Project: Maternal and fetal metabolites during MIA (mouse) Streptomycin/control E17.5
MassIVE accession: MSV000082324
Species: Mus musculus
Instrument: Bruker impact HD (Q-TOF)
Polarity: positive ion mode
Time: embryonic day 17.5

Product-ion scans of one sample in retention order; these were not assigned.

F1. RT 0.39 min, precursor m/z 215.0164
[215.014,100]|[164.036,13]|[176.001,13]|[100.975,11]|[149.940,11]|[188.990,10]|[211.006,9]|[183.019,9]|[174.988,8]|[131.929,8]|[193.001,8]|[114.993,7]|[146.996,6]|[168.215,6]|[172.960,6]

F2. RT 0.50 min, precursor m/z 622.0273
[622.031,100]|[540.018,13]|[269.933,9]|[477.990,8]|[415.971,6]|[244.921,6]|[331.952,6]|[496.000,5]|[229.951,5]|[190.975,5]|[455.952,4]|[349.966,4]|[358.956,4]|[225.926,4]|[344.997,4]|[243.932,3]|[440.903,3]|[291.932,3]

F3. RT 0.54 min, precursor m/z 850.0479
[807.999,100]|[850.059,32]|[808.999,18]|[675.977,17]|[370.976,7]|[235.238,6]|[549.795,6]|[227.940,6]|[237.937,5]|[523.965,5]|[537.071,5]|[241.968,5]|[246.910,5]|[506.008,5]|[564.288,5]|[313.942,5]|[612.878,5]|[810.012,4]

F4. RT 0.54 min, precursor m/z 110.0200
[87.004,100]|[96.009,79]|[98.994,17]|[99.009,17]|[97.010,14]|[98.013,12]

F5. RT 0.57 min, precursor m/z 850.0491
[808.003,100]|[850.055,29]|[808.996,13]|[675.979,12]|[243.042,7]|[612.947,7]|[614.723,7]|[132.993,6]|[328.026,6]|[655.977,5]|[325.965,5]|[589.354,5]|[619.919,5]|[254.991,5]|[496.880,5]|[543.949,5]|[137.095,4]|[533.051,4]

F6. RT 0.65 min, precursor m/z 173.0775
[173.080,100]|[150.014,51]|[84.959,28]|[149.942,28]|[131.925,19]|[143.998,15]|[164.956,9]|[112.038,7]|[162.015,6]|[132.004,6]|[125.988,5]

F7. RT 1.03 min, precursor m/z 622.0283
[622.030,100]|[540.005,11]|[289.945,6]|[393.964,5]|[475.997,5]|[413.971,4]|[491.421,4]|[411.978,4]|[227.919,3]|[541.023,3]|[222.963,3]|[539.384,3]|[458.852,3]|[273.914,3]|[287.951,3]|[513.149,3]|[267.939,3]|[329.876,3]

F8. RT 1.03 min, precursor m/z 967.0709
[922.014,100]|[923.015,23]|[789.973,19]|[247.937,7]|[677.966,7]|[921.887,7]|[565.972,7]|[726.850,6]|[464.893,5]|[378.428,5]|[433.948,5]|[325.085,4]|[536.692,4]|[924.524,4]|[675.984,4]|[377.335,4]|[667.625,4]|[905.981,4]

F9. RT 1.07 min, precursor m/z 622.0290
[622.031,100]|[540.010,17]|[291.937,12]|[287.954,11]|[558.022,8]|[355.910,6]|[229.928,5]|[563.972,5]|[484.051,5]|[212.910,5]|[539.976,5]|[207.980,5]|[248.916,5]|[461.910,5]|[534.000,5]|[113.024,4]|[120.987,4]|[278.006,4]

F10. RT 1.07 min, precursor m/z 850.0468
[808.001,100]|[850.048,84]|[675.974,38]|[227.928,18]|[655.992,17]|[808.990,17]|[247.943,16]|[609.005,16]|[807.930,15]|[316.928,13]|[462.897,13]|[341.150,11]|[743.412,11]|[155.983,10]|[636.955,10]|[728.696,10]|[731.475,10]|[836.767,10]

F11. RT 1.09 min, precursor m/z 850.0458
[807.998,100]|[850.050,25]|[809.003,21]|[234.959,7]|[396.284,7]|[475.419,7]|[605.874,7]|[227.956,6]|[266.925,5]|[541.947,5]|[577.963,5]|[583.987,5]|[675.976,5]|[798.424,5]|[359.910,5]|[565.972,5]|[655.897,4]|[700.621,4]

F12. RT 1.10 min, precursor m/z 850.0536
[808.001,100]|[850.043,42]|[809.003,20]|[256.968,13]|[583.971,13]|[634.770,9]|[357.956,7]|[453.450,7]|[503.813,7]|[319.930,7]|[224.020,6]|[431.956,6]|[173.989,6]|[261.961,6]|[348.972,6]|[676.003,6]|[678.782,6]|[809.967,6]

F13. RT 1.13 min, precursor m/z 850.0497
[808.000,100]|[850.046,26]|[808.989,18]|[809.049,13]|[759.534,10]|[705.817,8]|[726.796,7]|[740.282,7]|[248.911,7]|[284.956,7]|[539.340,6]|[579.082,6]|[521.218,6]|[677.986,6]|[405.062,5]|[451.947,5]|[478.719,5]|[236.960,5]

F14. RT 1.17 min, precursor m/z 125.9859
[84.959,100]|[125.990,14]|[102.969,8]

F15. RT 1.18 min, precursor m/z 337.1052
[337.107,100]|[270.900,17]|[205.990,16]|[304.358,14]|[272.127,13]|[295.293,11]|[297.014,11]|[159.986,10]|[240.047,8]|[325.018,7]|[265.912,7]|[253.880,5]

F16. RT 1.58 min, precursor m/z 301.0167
[221.058,100]|[186.090,57]|[301.016,49]|[223.056,48]|[185.083,20]|[152.051,19]|[222.049,18]|[244.933,12]|[102.057,12]|[143.119,11]|[204.031,11]|[165.004,10]|[212.980,10]|[187.093,9]|[219.039,9]|[239.013,8]|[276.984,8]|[144.068,8]

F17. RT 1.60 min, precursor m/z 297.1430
[192.104,100]|[264.033,80]|[140.917,66]|[237.124,60]|[245.003,50]|[257.236,50]|[176.942,48]|[194.106,48]|[236.018,48]|[134.008,46]|[126.045,44]|[127.040,44]|[279.075,44]|[272.851,38]|[207.875,36]|[221.029,32]|[256.958,32]|[198.934,28]

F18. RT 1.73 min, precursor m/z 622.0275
[622.027,100]|[393.966,13]|[540.001,7]|[370.698,7]|[455.990,7]|[162.991,6]|[270.000,6]|[295.101,6]|[458.923,6]|[596.797,6]|[288.961,5]|[299.982,5]|[372.859,5]|[353.953,5]|[549.965,5]|[245.935,4]|[249.105,4]|[290.933,4]

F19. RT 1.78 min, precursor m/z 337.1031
[337.108,100]|[205.023,18]|[316.033,16]|[320.999,15]|[246.155,15]|[143.039,13]|[304.166,12]|[207.915,11]|[158.117,11]|[234.871,10]|[241.026,10]|[297.054,10]|[314.962,10]|[171.079,9]|[253.889,9]|[258.190,9]|[233.001,9]|[290.209,9]

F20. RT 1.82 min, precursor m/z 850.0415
[808.001,100]|[850.045,30]|[808.993,24]|[246.933,9]|[431.944,9]|[563.975,9]|[796.237,7]|[276.023,7]|[307.993,7]|[809.826,7]|[605.558,6]|[675.973,6]|[695.998,6]|[799.685,6]|[204.090,6]|[295.960,6]|[678.973,6]|[807.676,6]

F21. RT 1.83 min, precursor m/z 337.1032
[337.107,100]|[97.092,16]|[230.904,15]|[132.063,13]|[181.946,13]|[313.023,12]|[247.115,11]|[335.154,11]|[155.072,10]|[321.014,10]|[239.029,10]|[188.066,9]|[110.974,9]|[201.043,9]|[209.027,8]|[294.981,8]|[266.858,8]|[316.864,7]

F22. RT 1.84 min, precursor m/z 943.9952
[943.998,100]|[779.625,13]|[942.150,12]|[689.070,12]|[678.004,11]|[821.520,10]|[605.879,10]|[719.526,10]|[786.414,9]|[246.023,9]|[825.344,9]|[941.248,9]|[360.191,8]|[649.376,8]|[893.825,8]|[941.652,8]|[344.962,8]|[846.266,8]

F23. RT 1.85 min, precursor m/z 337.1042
[337.103,100]|[335.130,17]|[335.187,16]|[281.959,12]|[172.970,11]|[125.055,9]|[314.882,9]|[212.964,9]|[217.051,9]|[328.924,9]|[277.094,8]|[244.994,7]|[284.844,7]|[326.901,7]|[331.204,7]|[162.878,7]|[255.960,7]|[308.947,7]

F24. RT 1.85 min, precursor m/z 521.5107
[507.495,100]|[451.495,27]|[508.004,20]|[216.089,19]|[461.268,17]|[239.024,17]|[501.103,14]|[369.984,13]|[510.282,13]|[164.032,13]|[427.098,13]|[457.445,13]|[126.057,12]|[149.013,12]|[304.007,12]|[393.132,12]|[247.929,11]|[498.495,11]

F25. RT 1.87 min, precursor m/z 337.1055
[218.085,100]|[250.008,76]|[263.004,73]|[282.931,67]|[251.966,55]|[334.008,55]|[275.086,51]|[335.126,51]|[263.992,49]|[291.125,47]|[294.288,47]|[323.038,45]|[229.947,43]|[241.038,41]|[249.104,39]|[277.079,39]|[297.004,39]|[274.101,37]

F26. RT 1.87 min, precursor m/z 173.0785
[173.076,100]|[150.016,33]|[128.973,13]|[149.940,13]|[122.027,11]|[113.987,10]|[125.057,9]|[125.979,9]|[97.051,8]|[145.103,8]|[84.959,8]|[154.046,8]|[167.956,7]|[76.039,7]|[149.986,7]|[131.934,6]|[122.004,5]|[132.004,5]

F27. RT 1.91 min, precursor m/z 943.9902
[943.988,100]|[498.505,18]|[766.858,17]|[831.805,17]|[582.957,15]|[389.208,14]|[644.070,14]|[516.868,13]|[891.274,13]|[845.952,13]|[683.826,12]|[921.997,12]|[400.910,11]|[630.709,11]|[386.474,11]|[615.815,11]|[759.797,11]|[351.169,10]

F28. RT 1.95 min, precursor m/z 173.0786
[173.078,100]|[150.013,54]|[149.940,25]|[128.101,20]|[132.006,20]|[132.108,20]|[86.097,20]|[166.986,15]|[131.926,13]|[126.922,11]|[105.011,10]|[113.020,10]|[84.960,9]|[102.972,9]|[162.029,9]|[167.952,9]|[154.958,8]|[143.967,8]

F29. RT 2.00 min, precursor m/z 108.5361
[96.010,100]|[87.005,86]|[90.940,55]|[90.894,52]|[86.000,45]|[77.002,41]|[100.025,20]

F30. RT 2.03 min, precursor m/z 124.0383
[124.039,100]|[80.051,12]|[113.961,9]
